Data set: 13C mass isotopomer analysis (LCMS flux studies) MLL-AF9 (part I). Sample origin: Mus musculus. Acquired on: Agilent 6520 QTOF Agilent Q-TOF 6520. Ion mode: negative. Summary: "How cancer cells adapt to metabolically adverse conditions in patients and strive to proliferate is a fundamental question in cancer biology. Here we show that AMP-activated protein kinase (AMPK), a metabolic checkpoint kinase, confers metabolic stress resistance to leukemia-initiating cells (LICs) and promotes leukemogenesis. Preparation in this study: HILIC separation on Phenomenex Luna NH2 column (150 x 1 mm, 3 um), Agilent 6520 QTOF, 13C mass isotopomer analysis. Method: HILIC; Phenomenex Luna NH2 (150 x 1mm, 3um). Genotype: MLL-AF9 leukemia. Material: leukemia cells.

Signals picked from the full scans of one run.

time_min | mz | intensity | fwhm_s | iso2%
15.10 | 295.095 | 3.2e3 | 4 | -
15.10 | 208.935 | 3.1e3 | 10 | -
15.10 | 316.054 | 2.9e3 | 10 | -
15.10 | 318.075 | 2.0e3 | 11 | -
15.10 | 220.026 | 1.8e3 | 11 | -
15.10 | 276.931 | 1.3e3 | 12 | -
15.10 | 316.973 | 1.3e3 | 8 | -
15.10 | 188.975 | 1.2e3 | 6 | -
15.12 | 313.043 | 6.1e3 | 7 | -
15.12 | 348.087 | 5.3e3 | 9 | -
15.12 | 314.046 | 4.9e3 | 9 | -
15.12 | 330.918 | 2.6e3 | 12 | -
15.12 | 312.906 | 2.4e3 | 9 | -
15.12 | 313.968 | 2.0e3 | 25 | -
15.12 | 142.050 | 1.9e3 | 13 | -
15.12 | 315.969 | 1.4e3 | 8 | -
15.12 | 285.095 | 1.4e3 | 11 | -
15.14 | 253.037 | 5.2e3 | 7 | -
15.14 | 291.083 | 2.0e3 | 6 | -
15.14 | 220.031 | 1.8e3 | 10 | -
15.15 | 688.016 | 1.7e3 | 11 | -
15.15 | 487.280 | 1.7e3 | 42 | -
15.15 | 111.019 | 1.3e3 | 10 | -
15.17 | 644.029 | 5.0e3 | 9 | 28
15.17 | 614.115 | 4.0e3 | 6 | -
15.17 | 686.032 | 3.5e3 | 6 | -
15.17 | 762.029 | 2.8e3 | 7 | -
15.17 | 632.066 | 2.2e3 | 8 | -
15.17 | 917.821 | 2.0e3 | 9 | -
15.17 | 686.130 | 1.3e3 | 16 | -
15.19 | 494.046 | 5.9e3 | 9 | -
15.19 | 362.002 | 2.6e3 | 11 | -
15.19 | 806.128 | 1.3e3 | 10 | -
15.20 | 213.015 | 4.8e3 | 8 | -
15.20 | 195.007 | 3.8e3 | 6 | -
15.20 | 122.907 | 2.9e3 | 7 | -
15.20 | 788.027 | 2.9e3 | 7 | 22
15.20 | 305.045 | 2.3e3 | 21 | -
15.20 | 709.052 | 2.2e3 | 7 | -
15.20 | 158.924 | 1.5e3 | 10 | -
15.20 | 547.036 | 1.2e3 | 6 | -
15.22 | 402.995 | 2.8e3 | 10 | -
15.22 | 1172.124 | 2.1e3 | 6 | -
15.22 | 1174.135 | 2.1e3 | 6 | -
15.22 | 276.975 | 1.7e3 | 5 | -
15.24 | 618.085 | 3.6e3 | 9 | -
15.24 | 127.076 | 3.3e3 | 7 | -
15.24 | 726.022 | 2.5e3 | 6 | -
15.24 | 310.985 | 2.4e3 | 7 | -
15.24 | 603.002 | 1.9e3 | 7 | -
15.24 | 476.065 | 1.8e3 | 10 | -
15.24 | 455.034 | 1.4e3 | 4 | -
15.25 | 687.005 | 4.2e3 | 6 | -
15.25 | 522.041 | 3.5e3 | 9 | -
15.25 | 524.049 | 3.2e3 | 9 | 28
15.25 | 1133.107 | 2.2e3 | 6 | 70
15.25 | 327.982 | 2.1e3 | 7 | -
15.25 | 669.022 | 2.0e3 | 7 | 77
15.25 | 643.020 | 1.8e3 | 8 | -
15.25 | 453.015 | 1.8e3 | 8 | -
15.25 | 605.010 | 1.6e3 | 9 | -
15.25 | 249.981 | 1.4e3 | 5 | -
15.25 | 1131.101 | 1.3e3 | 5 | -
15.25 | 689.008 | 1.3e3 | 6 | -
15.27 | 194.928 | 3.8e3 | 6 | -
15.27 | 156.929 | 3.1e3 | 7 | -
15.27 | 176.932 | 2.4e3 | 8 | -
15.27 | 453.020 | 1.5e3 | 8 | -
15.29 | 268.973 | 4.2e3 | 7 | -
15.29 | 212.962 | 3.4e3 | 9 | -
15.29 | 216.909 | 3.3e3 | 6 | -
15.29 | 523.047 | 2.4e3 | 9 | -
15.29 | 215.030 | 1.5e3 | 10 | -
15.29 | 175.937 | 1.4e3 | 6 | -
15.29 | 619.088 | 1.4e3 | 6 | -
15.29 | 214.967 | 1.2e3 | 7 | -
15.30 | 419.018 | 2.0e3 | 7 | -
15.30 | 398.016 | 1.9e3 | 8 | -
15.30 | 250.989 | 1.8e3 | 9 | -
15.30 | 406.041 | 1.3e3 | 8 | -
15.30 | 343.018 | 1.3e3 | 8 | -
15.30 | 378.981 | 1.2e3 | 5 | -
15.32 | 358.996 | 3.5e3 | 6 | -
15.32 | 349.057 | 3.0e3 | 12 | -
15.32 | 306.991 | 2.7e3 | 12 | -
15.32 | 401.023 | 2.5e3 | 7 | -
15.32 | 304.062 | 1.9e3 | 9 | -
15.32 | 171.134 | 1.8e3 | 15 | -
15.32 | 243.022 | 1.7e3 | 9 | -
15.32 | 405.038 | 1.6e3 | 11 | -
15.32 | 417.009 | 1.4e3 | 6 | -
15.34 | 211.000 | 4.7e3 | 8 | -
15.34 | 404.043 | 4.6e3 | 11 | -
15.34 | 286.968 | 3.4e3 | 9 | -
15.34 | 346.992 | 2.0e3 | 6 | -
15.34 | 367.006 | 2.0e3 | 9 | -
15.34 | 78.959 | 2.0e3 | 12 | -
15.34 | 336.997 | 1.8e3 | 12 | -
15.34 | 304.059 | 1.8e3 | 15 | -
15.34 | 480.074 | 1.4e3 | 8 | -
15.34 | 392.937 | 1.4e3 | 10 | -
15.34 | 491.051 | 1.3e3 | 6 | -
15.34 | 358.000 | 1.2e3 | 8 | -
15.35 | 198.995 | 3.7e3 | 11 | -
15.35 | 321.049 | 3.4e3 | 8 | -
15.35 | 489.038 | 2.3e3 | 7 | -
15.35 | 146.044 | 1.8e3 | 16 | -
15.35 | 192.962 | 1.8e3 | 5 | -
15.35 | 188.962 | 1.8e3 | 7 | -
15.35 | 459.030 | 1.7e3 | 6 | -
15.35 | 339.006 | 1.7e3 | 9 | -
15.35 | 292.043 | 1.4e3 | 6 | -
15.37 | 481.049 | 3.1e3 | 7 | -
15.37 | 197.957 | 2.4e3 | 7 | -
15.37 | 365.930 | 1.4e3 | 5 | -
15.37 | 426.015 | 1.4e3 | 8 | -
15.37 | 1173.576 | 1.4e3 | 9 | -
15.37 | 861.552 | 1.3e3 | 24 | -
15.39 | 366.927 | 5.0e3 | 6 | -
15.39 | 316.977 | 3.1e3 | 11 | -
15.39 | 168.990 | 2.8e3 | 22 | -
15.39 | 675.317 | 2.2e3 | 9 | -
15.40 | 316.982 | 3.1e3 | 11 | -
15.40 | 257.923 | 3.0e3 | 15 | -
15.40 | 283.263 | 2.4e3 | 123 | -
15.40 | 210.932 | 2.3e3 | 17 | -
15.40 | 271.098 | 1.4e3 | 22 | -
15.40 | 1123.545 | 1.4e3 | 8 | -
15.40 | 711.318 | 1.3e3 | 10 | -
15.42 | 318.984 | 3.0e3 | 10 | -
15.42 | 354.048 | 2.3e3 | 11 | -
15.42 | 470.144 | 1.9e3 | 5 | -
15.42 | 470.253 | 1.3e3 | 31 | -
15.42 | 345.089 | 1.2e3 | 12 | -
15.44 | 719.349 | 3.3e3 | 8 | -
15.44 | 168.042 | 2.6e3 | 39 | -
15.44 | 338.063 | 2.6e3 | 8 | -
15.44 | 582.073 | 1.9e3 | 6 | -
15.44 | 584.074 | 1.5e3 | 9 | -
15.44 | 463.093 | 1.4e3 | 6 | -
15.44 | 132.031 | 1.4e3 | 9 | -
15.45 | 380.002 | 6.0e3 | 7 | -
15.45 | 381.999 | 2.8e3 | 4 | -
15.45 | 409.076 | 2.6e3 | 7 | -
15.45 | 645.096 | 2.5e3 | 5 | -
15.45 | 296.057 | 2.4e3 | 6 | -
15.45 | 200.985 | 2.2e3 | 6 | -
15.45 | 294.050 | 1.9e3 | 7 | -
15.45 | 1123.045 | 1.6e3 | 8 | -
15.45 | 138.018 | 1.4e3 | 15 | -
15.45 | 433.058 | 1.3e3 | 7 | -
15.45 | 234.919 | 1.3e3 | 11 | -
15.45 | 233.925 | 1.3e3 | 8 | -
15.45 | 125.046 | 1.2e3 | 5 | -
15.47 | 241.056 | 3.8e3 | 7 | -
15.47 | 400.021 | 2.9e3 | 9 | -
15.47 | 431.057 | 2.9e3 | 7 | -
15.47 | 295.053 | 2.1e3 | 7 | -
15.47 | 696.152 | 2.0e3 | 5 | -
15.47 | 487.283 | 1.6e3 | 13 | -
15.49 | 324.942 | 3.0e3 | 10 | -
15.49 | 668.065 | 1.3e3 | 7 | -
15.50 | 543.098 | 3.0e3 | 8 | 30
15.50 | 330.065 | 1.6e3 | 6 | -
15.50 | 396.959 | 1.2e3 | 7 | -
15.50 | 135.046 | 1.2e3 | 12 | -
15.52 | 326.038 | 6.2e3 | 9 | -
15.52 | 280.024 | 5.5e3 | 9 | -
15.52 | 669.101 | 5.4e3 | 7 | -
15.52 | 630.110 | 5.0e3 | 8 | 14
15.52 | 327.040 | 4.9e3 | 8 | -
15.52 | 609.765 | 1.9e3 | 8 | -
15.52 | 345.007 | 1.8e3 | 10 | -
15.52 | 476.073 | 1.7e3 | 17 | -
15.52 | 314.962 | 1.2e3 | 10 | -
15.52 | 691.090 | 1.2e3 | 7 | -
15.54 | 493.026 | 5.5e3 | 8 | -
15.54 | 280.021 | 4.7e3 | 10 | -
15.54 | 720.162 | 2.2e3 | 8 | -
15.54 | 707.032 | 2.0e3 | 6 | 31
15.54 | 495.031 | 1.8e3 | 7 | -
15.54 | 246.967 | 1.7e3 | 15 | -
15.54 | 386.027 | 1.3e3 | 8 | -
15.55 | 692.072 | 6.0e3 | 7 | -
15.55 | 150.980 | 2.6e3 | 12 | -
15.55 | 730.058 | 2.5e3 | 7 | -
15.55 | 378.098 | 1.5e3 | 15 | -
15.57 | 261.067 | 3.1e3 | 8 | -
15.57 | 324.945 | 2.6e3 | 19 | -
15.57 | 1017.152 | 1.6e3 | 6 | -
15.57 | 171.138 | 1.4e3 | 38 | -
15.57 | 243.064 | 1.2e3 | 9 | -
15.59 | 516.052 | 5.2e3 | 8 | -
15.59 | 350.069 | 5.1e3 | 10 | -
15.59 | 1040.177 | 3.3e3 | 7 | -
15.59 | 450.028 | 2.5e3 | 10 | -
15.59 | 291.084 | 2.0e3 | 10 | -
15.59 | 731.070 | 1.9e3 | 9 | -
15.59 | 243.061 | 1.9e3 | 9 | -
15.59 | 421.986 | 1.6e3 | 10 | -
